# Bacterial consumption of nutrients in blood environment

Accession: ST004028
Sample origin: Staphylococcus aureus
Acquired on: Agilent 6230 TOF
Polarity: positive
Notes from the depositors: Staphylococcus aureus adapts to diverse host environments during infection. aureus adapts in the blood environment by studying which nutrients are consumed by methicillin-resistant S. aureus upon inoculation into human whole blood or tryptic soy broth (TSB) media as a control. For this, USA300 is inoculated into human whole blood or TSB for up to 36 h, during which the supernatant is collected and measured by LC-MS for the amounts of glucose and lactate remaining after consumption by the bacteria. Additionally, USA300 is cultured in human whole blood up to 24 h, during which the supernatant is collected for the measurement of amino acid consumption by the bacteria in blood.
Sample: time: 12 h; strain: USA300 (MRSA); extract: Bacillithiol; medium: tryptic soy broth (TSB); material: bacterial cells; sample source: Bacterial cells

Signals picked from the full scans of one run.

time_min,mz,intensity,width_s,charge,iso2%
8.33,166.091,2.1e4,62,-,-
8.33,341.119,1.6e4,78,-,-
8.33,421.241,1.2e4,127,-,-
8.33,560.526,1.1e4,114,-,-
8.33,210.116,1.1e4,4,-,-
8.33,399.252,7.6e3,19,-,-
8.33,436.215,6.9e3,46,-,-
8.33,726.464,5.8e3,54,1,-
8.35,711.096,1.6e4,98,-,-
8.35,369.254,1.3e4,73,-,-
8.35,158.157,1.1e4,72,-,-
8.35,322.194,7.9e3,53,-,-
8.37,88.076,2.5e4,73,-,-
8.37,324.103,2.1e4,78,-,-
8.37,543.158,1.2e4,33,-,-
8.37,254.119,8.9e3,21,-,-
8.37,206.079,6.3e3,13,-,-
8.37,562.246,5.9e3,117,-,-
8.38,129.104,1.5e4,74,-,-
8.38,189.127,1.5e4,29,-,-
8.38,114.093,7.5e3,55,-,-
8.38,266.164,7.0e3,109,-,-
8.38,457.347,6.4e3,23,-,-
8.38,151.131,6.3e3,59,-,-
8.40,319.138,2.8e4,72,1,-
8.40,422.239,6.2e3,50,-,-
8.40,99.092,6.2e3,65,-,-
8.42,302.122,3.7e4,89,1,-
8.42,188.206,8.3e3,63,-,-
8.42,447.166,8.1e3,5,-,-
8.42,273.173,6.6e3,118,-,-
8.42,238.125,6.0e3,22,-,-
8.43,150.131,3.9e4,58,-,-
8.43,769.156,1.6e4,175,-,-
8.43,768.161,7.3e3,177,-,-
8.43,130.101,5.9e3,24,-,-
8.45,90.092,2.9e4,127,-,-
8.45,499.197,1.1e4,40,-,-
8.45,521.178,1.1e4,35,-,-
8.45,322.204,6.1e3,13,-,-
8.47,257.174,8.0e3,26,-,-
8.47,652.408,7.2e3,15,-,-
8.48,85.079,2.0e4,42,-,-
8.48,171.190,1.7e4,61,-,-
8.48,241.116,1.6e4,31,-,-
8.48,116.118,7.5e3,11,-,-
8.48,346.051,6.6e3,10,-,-
8.48,341.264,5.9e3,15,-,-
8.50,182.118,1.6e4,139,-,-
8.50,147.106,1.6e4,37,-,-
8.50,469.200,5.6e3,19,-,-
8.50,107.107,5.5e3,45,-,-
8.52,553.377,1.9e4,28,1,-
8.52,701.412,1.5e4,28,-,-
8.52,242.934,9.5e3,28,-,-
8.52,367.042,7.9e3,25,-,-
8.53,312.238,1.5e4,51,-,-
8.53,164.016,6.0e3,24,-,-
8.57,405.116,3.0e4,26,1,-
8.57,174.944,1.2e4,26,-,-
8.57,497.259,1.2e4,24,1,-
8.57,69.045,9.2e3,48,-,-
8.57,133.136,9.1e3,15,-,-
8.57,154.969,6.1e3,24,-,-
8.57,357.012,5.7e3,27,-,-
8.57,86.096,5.5e3,67,-,-
8.58,575.498,2.1e4,24,-,-
8.58,194.123,2.0e4,74,-,-
8.58,96.924,1.3e4,25,-,-
8.58,75.050,1.3e4,22,-,-
8.58,144.985,9.8e3,56,-,-
8.58,702.416,7.3e3,29,-,-
8.58,397.227,6.9e3,150,-,-
8.58,370.229,6.7e3,139,-,-
8.58,375.113,5.8e3,27,-,-
8.58,419.184,5.5e3,27,-,-
8.60,131.155,3.6e4,29,-,-
8.60,575.491,2.2e4,19,-,-
8.60,358.982,1.7e4,23,-,-
8.60,171.181,1.5e4,29,-,-
8.60,360.978,1.1e4,23,-,-
8.60,577.206,1.0e4,21,-,-
8.60,541.244,9.7e3,26,-,-
8.60,507.209,8.0e3,23,-,-
8.60,301.043,6.0e3,29,-,-
8.60,375.102,5.6e3,18,-,-
8.62,269.112,1.0e4,47,-,-
8.62,266.167,6.7e3,18,-,-
8.62,87.057,6.4e3,55,-,-
8.63,132.140,4.5e4,43,-,-
8.63,164.999,3.1e4,24,-,-
8.63,422.312,1.6e4,26,-,-
8.63,430.255,9.4e3,12,-,-
8.63,388.105,9.0e3,24,-,-
8.63,137.952,7.8e3,24,-,-
8.63,409.194,6.6e3,26,-,-
8.63,712.098,6.2e3,96,-,-
8.63,98.921,6.1e3,23,-,-
8.63,601.252,5.6e3,21,-,-
8.65,387.092,3.2e4,20,1,-
8.65,405.107,3.1e4,19,-,-
8.65,152.063,2.4e4,26,-,-
8.65,242.052,2.2e4,15,-,-
8.65,194.115,2.0e4,26,-,-
8.65,464.335,1.9e4,15,1,-
8.65,175.103,1.6e4,13,-,-
8.65,96.915,1.4e4,29,-,-
8.65,509.318,1.3e4,18,2,-
8.65,305.157,1.2e4,25,-,-
8.65,174.933,1.2e4,29,-,-
8.65,497.253,1.2e4,18,-,-
8.65,111.035,1.1e4,25,-,-
8.65,517.809,8.5e3,15,2,-
8.65,391.081,8.1e3,20,-,-
8.65,242.923,7.3e3,29,-,-
8.65,87.049,6.4e3,22,-,-
8.65,603.526,6.1e3,25,-,-
8.67,299.054,4.0e4,26,-,-
8.67,175.114,1.5e4,13,-,-
8.67,128.109,1.4e4,40,-,-
8.67,509.328,1.2e4,12,2,-
8.67,133.090,1.2e4,47,-,-
8.67,283.123,9.9e3,10,-,-
8.67,485.266,9.8e3,169,-,-
8.67,506.198,9.2e3,26,-,-
8.67,472.323,8.8e3,14,-,-
8.67,576.500,8.6e3,24,-,-
8.67,517.818,8.1e3,14,2,-
8.67,503.344,7.7e3,22,-,-
8.67,116.121,7.3e3,14,-,-
8.67,1017.345,6.4e3,36,-,-
8.67,213.073,6.4e3,7,-,-
8.67,258.045,6.2e3,19,-,-
8.67,520.348,6.1e3,51,-,-
8.67,92.072,6.0e3,61,-,-
8.67,136.132,5.5e3,8,-,-
8.68,183.086,3.5e4,33,-,-
8.68,491.310,3.5e4,14,2,-
8.68,242.063,2.2e4,22,-,-
8.68,451.188,1.4e4,26,-,-
8.68,577.213,9.9e3,26,-,-
8.68,525.291,8.8e3,15,-,-
8.68,391.093,7.5e3,23,-,-
8.68,141.036,7.2e3,23,-,-
8.68,523.202,6.5e3,29,-,-
8.68,547.372,6.1e3,24,-,-
8.68,135.121,5.8e3,45,-,-
8.70,491.301,3.6e4,17,2,-
8.70,505.184,3.4e4,21,1,-
8.70,484.311,3.0e4,15,2,-
8.70,517.300,1.9e4,9,-,-
8.70,225.119,1.6e4,18,-,-
8.70,422.303,1.5e4,18,-,-
8.70,246.204,1.2e4,24,-,-
8.70,133.081,1.2e4,29,-,-
8.70,464.837,9.4e3,15,2,-
8.70,144.098,7.3e3,21,-,-
8.70,61.023,6.6e3,29,-,-
8.70,154.958,6.4e3,29,-,-
8.72,387.102,3.0e4,24,-,-
8.72,464.345,1.8e4,17,2,-
8.72,472.332,7.7e3,15,-,-
8.72,144.109,7.2e3,21,-,-
8.72,401.280,6.2e3,21,-,-
8.72,397.213,6.1e3,11,-,-
8.72,114.896,5.5e3,15,-,-
8.73,505.193,3.2e4,25,-,-
8.73,225.130,1.5e4,20,-,-
8.73,236.051,1.5e4,11,-,-
8.73,242.147,1.5e4,23,-,-
8.73,220.076,1.1e4,12,-,-
8.73,89.063,1.1e4,46,-,-
8.73,839.298,9.7e3,29,-,-
8.73,270.100,9.1e3,18,-,-
8.75,242.136,1.5e4,12,-,-
8.75,453.209,1.4e4,29,-,-
8.75,217.103,1.4e4,19,-,-
8.75,220.064,9.3e3,15,-,-
8.75,278.066,8.9e3,13,-,-
8.75,113.100,7.4e3,24,-,-
8.75,349.177,6.3e3,16,-,-
8.77,214.056,5.0e4,13,1,-
8.77,159.071,1.6e4,12,-,-
8.77,236.039,1.6e4,14,-,-
8.77,78.084,1.5e4,29,-,-
8.77,451.177,1.4e4,20,1,-
8.77,75.039,1.3e4,29,-,-
8.77,585.269,1.3e4,17,-,-
8.77,168.096,1.1e4,26,-,-
8.77,238.115,9.6e3,7,-,-
8.77,436.193,9.1e3,12,-,-
8.77,561.231,8.4e3,17,-,-
8.77,269.101,8.1e3,29,-,-
8.77,116.110,7.9e3,23,-,-
8.77,437.211,7.9e3,22,-,-
8.77,115.080,7.0e3,26,-,-
8.77,72.075,6.8e3,26,-,-
8.77,559.126,6.4e3,13,-,-
8.77,496.122,5.7e3,9,-,-
8.78,214.068,5.0e4,9,-,-
